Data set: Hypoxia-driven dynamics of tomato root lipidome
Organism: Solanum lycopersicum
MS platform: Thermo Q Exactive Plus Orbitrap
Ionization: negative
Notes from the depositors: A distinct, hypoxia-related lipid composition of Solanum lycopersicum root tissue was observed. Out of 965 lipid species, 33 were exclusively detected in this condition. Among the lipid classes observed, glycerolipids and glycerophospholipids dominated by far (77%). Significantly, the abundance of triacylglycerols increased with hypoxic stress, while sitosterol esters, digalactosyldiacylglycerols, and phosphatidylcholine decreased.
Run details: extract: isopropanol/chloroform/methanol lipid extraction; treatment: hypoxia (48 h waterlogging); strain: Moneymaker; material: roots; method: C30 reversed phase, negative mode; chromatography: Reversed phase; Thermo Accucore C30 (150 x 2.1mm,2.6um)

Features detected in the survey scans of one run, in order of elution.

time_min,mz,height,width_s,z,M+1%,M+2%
2.52,163.8393,4.9e4,21,-,-,-
2.54,197.8072,1.8e5,16,-,-,-
2.54,195.8101,1.3e5,14,-,-,-
2.54,170.8323,1.1e5,21,-,-,-
2.54,199.8043,1.0e5,17,-,-,-
2.54,472.0301,9.6e4,16,-,-,-
2.54,168.8352,8.0e4,22,-,-,-
2.54,112.9977,6.1e4,19,-,-,-
2.54,312.7689,5.9e4,13,-,-,-
2.54,322.7976,5.7e4,16,-,-,-
2.54,321.8141,5.3e4,22,-,-,-
2.60,383.1865,3.9e5,30,1,31,-
2.60,430.0877,1.8e5,18,1,38,-
2.60,144.8658,1.1e5,49,-,-,-
2.60,116.9314,7.9e4,37,-,-,-
2.60,401.0850,7.3e4,19,-,-,-
2.60,225.8969,6.3e4,30,-,-,-
2.60,219.1749,6.2e4,16,-,-,-
2.60,418.8764,5.0e4,54,-,-,-
2.62,446.0828,2.2e5,19,1,34,-
2.62,115.9150,1.5e5,24,-,-,-
2.62,269.2124,1.0e5,46,-,-,-
2.62,482.0590,1.0e5,10,-,-,-
2.62,303.2000,9.6e4,37,-,-,-
2.62,207.8362,8.4e4,19,-,-,-
2.62,205.8391,7.8e4,14,-,-,-
2.62,116.8859,7.2e4,40,-,-,-
2.62,132.8724,5.3e4,52,-,-,-
2.62,295.8669,5.3e4,14,-,-,-
2.68,113.0230,1.6e5,32,-,-,-
2.70,112.9883,1.2e5,24,-,-,-
2.70,158.9812,9.3e4,16,-,-,-
2.70,116.9323,6.4e4,8,-,-,-
2.70,505.3019,6.0e4,26,-,-,-
2.70,264.1605,5.8e4,8,-,-,-
2.70,406.2022,5.6e4,14,-,-,-
2.73,344.0933,3.8e5,21,1,17,-
2.73,130.9277,3.7e5,35,-,-,-
2.73,299.0956,2.0e5,22,-,-,-
2.73,101.9227,1.9e5,147,-,-,-
2.73,301.1598,1.6e5,19,1,27,-
2.73,112.9802,9.6e4,35,-,-,-
2.73,492.0878,9.0e4,22,-,-,-
2.73,158.9673,8.1e4,51,-,-,-
2.73,158.9686,6.6e4,19,-,-,-
2.73,159.0409,5.8e4,30,-,-,-
2.73,364.0985,5.1e4,24,-,-,-
2.76,112.9450,1.1e5,35,-,-,-
2.78,115.8791,1.5e5,73,-,-,-
2.78,118.9314,1.2e5,145,-,-,-
2.78,112.9806,1.1e5,17,-,-,-
2.78,116.9237,1.0e5,13,-,-,-
2.78,193.9306,9.7e4,76,-,-,-
2.78,319.2313,9.5e4,16,-,-,-
2.78,116.9314,6.4e4,24,-,-,-
2.81,483.2729,1.6e5,30,1,27,-
2.81,337.2057,1.2e5,18,-,-,-
2.86,144.9165,1.0e5,30,-,-,-
2.86,112.9880,7.7e4,24,-,-,-
2.89,480.2731,1.3e5,13,1,26,-
2.89,195.8101,6.1e4,14,-,-,-
2.92,328.0985,6.3e4,22,-,-,-
2.92,578.3464,5.1e4,32,-,-,-
2.97,314.8605,9.7e4,30,-,-,-
3.00,585.3046,1.2e5,13,1,30,-
3.00,144.9282,1.1e5,56,-,-,-
3.00,116.9236,7.9e4,11,-,-,-
3.00,433.2359,6.5e4,48,-,-,-
3.00,171.9308,5.3e4,17,-,-,-
3.02,332.8266,1.2e5,73,-,-,-
3.05,241.9134,1.1e5,25,-,-,-
3.05,390.2862,6.5e4,13,-,-,-
3.07,699.3812,1.1e5,13,1,47,-
3.07,331.8287,6.1e4,53,-,-,-
3.10,130.9277,3.3e5,11,-,-,-
3.10,566.3463,1.9e5,30,-,-,-
3.13,513.3324,1.2e5,17,-,-,-
3.13,115.9151,1.2e5,24,-,-,-
3.15,418.1011,5.4e4,18,-,-,-
3.18,158.9087,9.5e4,17,-,-,-
3.18,160.8916,8.3e4,124,-,-,-
3.18,112.9977,5.9e4,11,-,-,-
3.18,401.1355,5.2e4,18,-,-,-
3.18,629.1264,5.2e4,24,-,-,-
3.21,339.2329,2.8e5,21,-,-,-
3.21,597.1889,9.2e4,21,-,-,-
3.21,699.3307,9.2e4,16,-,-,-
3.21,307.9043,7.5e4,21,-,-,-
3.21,559.1038,6.4e4,19,-,-,-
3.21,144.9586,5.4e4,41,-,-,-
3.23,428.1296,2.1e5,22,1,30,-
3.23,113.0231,1.9e5,10,-,-,-
3.23,159.0390,1.0e5,19,-,-,-
3.23,112.9806,9.6e4,18,-,-,-
3.23,381.2316,7.5e4,19,-,-,-
3.23,643.1785,6.5e4,21,-,-,-
3.23,221.8784,5.1e4,129,-,-,-
3.26,478.2938,1.1e5,29,-,-,-
3.26,434.0957,5.8e4,19,-,-,-
3.26,251.8852,5.2e4,29,-,-,-
3.26,239.0594,5.1e4,22,-,-,-
3.29,158.9673,1.4e5,13,-,-,-
3.29,158.9801,8.2e4,22,-,-,-
3.29,183.8970,7.5e4,108,-,-,-
3.31,261.9141,3.5e5,18,-,-,-
3.31,248.9603,2.5e5,6,-,-,-
3.31,489.2775,1.3e5,16,1,37,-
3.31,115.9150,1.2e5,11,-,-,-
3.31,597.0587,9.6e4,13,-,-,-
3.31,260.9163,9.1e4,6,-,-,-
3.31,112.9977,8.9e4,6,-,-,-
3.31,115.8799,8.5e4,11,-,-,-
3.31,265.1480,7.3e4,10,-,-,-
3.31,108.9327,6.8e4,10,-,-,-
3.31,329.9017,6.5e4,19,-,-,-
3.31,144.8671,6.4e4,11,-,-,-
3.31,851.2635,6.3e4,16,-,-,-
3.31,513.3689,5.7e4,10,-,-,-
3.34,497.2886,1.0e5,32,-,-,-
3.34,112.9454,1.0e5,19,-,-,-
3.34,158.9099,9.8e4,14,-,-,-
3.34,407.1687,6.0e4,22,-,-,-
3.34,299.2592,5.6e4,41,-,-,-
3.37,345.2072,4.1e5,19,1,23,-
3.37,295.2278,2.9e5,27,-,-,-
3.37,448.1301,2.4e5,18,1,34,-
3.37,421.2174,2.0e5,18,1,42,-
3.37,572.3841,1.8e5,30,-,-,-
3.37,442.1301,1.7e5,18,-,-,-
3.37,698.3282,1.7e5,18,-,-,-
3.37,558.1017,1.4e5,21,-,-,-
3.37,702.3345,1.3e5,8,1,68,-
3.37,158.9682,1.2e5,21,-,-,-
3.37,432.2965,1.1e5,16,-,-,-
3.37,682.3331,1.0e5,18,-,-,-
3.37,112.9801,9.3e4,14,-,-,-
3.37,683.3359,7.5e4,8,-,-,-
3.37,340.2364,7.5e4,19,-,-,-
3.37,567.3499,7.3e4,27,-,-,-
3.37,188.8869,7.2e4,32,-,-,-
3.37,397.1322,6.8e4,19,-,-,-
3.37,701.3359,6.7e4,10,-,-,-
3.37,267.1965,5.1e4,11,-,-,-
3.37,294.9503,5.1e4,21,-,-,-
3.37,285.2072,5.0e4,21,-,-,-
3.37,500.2842,4.9e4,21,-,-,-
3.39,447.1325,2.0e5,21,-,-,-
3.39,158.9813,1.2e5,26,-,-,-
3.39,257.2122,1.1e5,29,-,-,-
3.39,383.2592,8.8e4,19,-,-,-
3.39,158.9689,7.7e4,10,-,-,-
3.39,107.9249,6.1e4,46,-,-,-
3.39,437.2055,5.9e4,19,-,-,-
3.39,297.2436,5.8e4,25,-,-,-
3.39,415.1217,5.6e4,16,-,-,-
3.39,551.1983,5.4e4,11,-,-,-
3.39,410.2699,5.3e4,13,-,-,-
3.39,158.9833,5.3e4,21,-,-,-
3.42,226.9781,1.9e5,88,-,-,-
3.42,132.9274,5.0e4,40,-,-,-
3.45,112.9883,1.1e5,52,-,-,-
3.45,112.9810,8.0e4,14,-,-,-
3.45,116.8866,6.7e4,14,-,-,-
3.45,358.1091,6.4e4,17,-,-,-
3.47,219.0685,1.0e5,17,-,-,-
3.47,115.9608,8.9e4,13,-,-,-
3.47,159.9818,5.4e4,91,-,-,-
3.50,100.9245,4.8e5,43,-,-,-
3.50,484.3316,2.9e5,27,-,-,-
3.50,277.8748,6.2e4,35,-,-,-
3.53,181.8885,6.6e4,34,-,-,-
3.55,129.9351,8.1e4,30,-,-,-
3.55,119.9307,6.9e4,45,-,-,-
3.55,143.9357,5.7e4,43,-,-,-
3.55,296.2312,5.7e4,25,-,-,-
3.58,121.0281,3.3e5,26,-,-,-
3.58,219.1638,1.8e5,17,-,-,-
3.58,146.9301,1.1e5,154,-,-,-
3.58,287.9036,1.0e5,45,-,-,-
3.58,193.9306,9.3e4,32,-,-,-
3.58,116.9225,9.1e4,11,-,-,-
3.58,409.2361,5.4e4,34,-,-,-
3.58,171.9308,5.4e4,43,-,-,-
3.60,524.2991,1.5e5,24,-,-,-
3.60,174.9254,1.0e5,40,-,-,-
3.60,144.9785,9.2e4,19,-,-,-
3.60,219.1606,5.9e4,14,-,-,-
3.63,557.3586,1.4e5,40,-,-,-
3.63,116.9679,6.5e4,22,-,-,-
3.66,257.9085,3.5e5,35,-,-,-
3.66,219.1660,1.4e5,17,-,-,-
3.66,219.0722,9.8e4,13,-,-,-
3.66,241.9133,8.3e4,38,-,-,-
3.66,713.3963,7.9e4,13,1,31,-
3.66,225.8969,7.6e4,40,-,-,-
3.66,295.8668,6.6e4,37,-,-,-
3.66,258.9079,5.5e4,30,-,-,-
3.68,147.9201,2.9e5,273,-,-,-
3.71,197.8559,8.8e4,43,-,-,-
3.71,112.9797,5.5e4,7,-,-,-
